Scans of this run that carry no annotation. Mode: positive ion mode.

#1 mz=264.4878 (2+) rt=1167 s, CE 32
mz:96.9380 ab:10; mz:128.9638 ab:8; mz:146.9744 ab:21; mz:220.4436 ab:23; mz:220.9446 ab:9
mz:227.4516 ab:100; mz:227.9516 ab:33; mz:229.4495 ab:13; mz:234.4593 ab:44; mz:234.9596 ab:15
mz:236.4569 ab:47; mz:236.9569 ab:16; mz:243.4656 ab:22; mz:289.9180 ab:14

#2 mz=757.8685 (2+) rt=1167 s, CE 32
mz:184.0721 ab:24; mz:291.8074 ab:16; mz:405.8791 ab:16; mz:439.9162 ab:32; mz:453.9298 ab:13
mz:584.9075 ab:16; mz:594.8924 ab:22; mz:596.8991 ab:34; mz:598.8925 ab:100; mz:599.8898 ab:26
mz:612.8968 ab:38; mz:757.8666 ab:64; mz:916.8419 ab:31; mz:917.8484 ab:17

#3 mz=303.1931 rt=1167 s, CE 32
mz:199.8737 ab:25; mz:200.8794 ab:53; mz:216.8754 ab:61; mz:217.8808 ab:25; mz:218.8903 ab:100
mz:230.8734 ab:28; mz:232.8941 ab:32; mz:244.8914 ab:66; mz:256.8425 ab:25; mz:256.8949 ab:36
mz:257.8380 ab:31; mz:274.8528 ab:51; mz:274.9120 ab:73; mz:275.8486 ab:52

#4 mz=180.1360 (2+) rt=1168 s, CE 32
mz:83.9299 ab:16; mz:84.9598 ab:17; mz:106.9803 ab:10; mz:120.9797 ab:17; mz:127.9562 ab:46
mz:133.9776 ab:28; mz:134.9580 ab:13; mz:134.9760 ab:14; mz:144.9591 ab:11; mz:145.9667 ab:100
mz:149.0228 ab:9; mz:151.9876 ab:23; mz:159.9828 ab:14; mz:163.9771 ab:43

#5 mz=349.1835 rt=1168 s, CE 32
mz:80.9475 ab:2; mz:82.9444 ab:1; mz:139.0149 ab:3; mz:200.8789 ab:6; mz:216.8722 ab:6
mz:218.8893 ab:7; mz:220.8867 ab:1; mz:268.9918 ab:1; mz:272.9816 ab:8; mz:302.8178 ab:1
mz:302.9457 ab:7; mz:320.9589 ab:10; mz:338.9654 ab:1; mz:349.1829 ab:100

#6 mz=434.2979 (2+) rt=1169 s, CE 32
mz:80.9480 ab:28; mz:82.9447 ab:13; mz:86.0966 ab:12; mz:90.9769 ab:22; mz:156.6161 ab:9
mz:158.9651 ab:21; mz:184.0732 ab:100; mz:237.0786 ab:21; mz:256.0051 ab:9; mz:264.2697 ab:13
mz:368.8386 ab:14; mz:424.7993 ab:25; mz:425.2942 ab:16; mz:425.7903 ab:27

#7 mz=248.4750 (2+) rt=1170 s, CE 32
mz:96.9381 ab:23; mz:146.9747 ab:37; mz:147.9913 ab:31; mz:159.0669 ab:39; mz:186.0078 ab:20
mz:188.0223 ab:60; mz:189.0088 ab:21; mz:220.4429 ab:47; mz:227.4517 ab:100; mz:227.9516 ab:38
mz:234.0265 ab:34; mz:236.4582 ab:53; mz:236.9585 ab:20; mz:289.9138 ab:34

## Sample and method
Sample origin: Homo sapiens
Instrument: Thermo Q Exactive HF-X Orbitrap
Sample: birth outcome: Not-live birth; material: seminal plasma; clinical group: low semen quality; chromatography: Reversed phase; Acquity UPLC HSS T3 C18 (100 x 2.1mm, 1.8um); seminal quality: LSQ
Dataset: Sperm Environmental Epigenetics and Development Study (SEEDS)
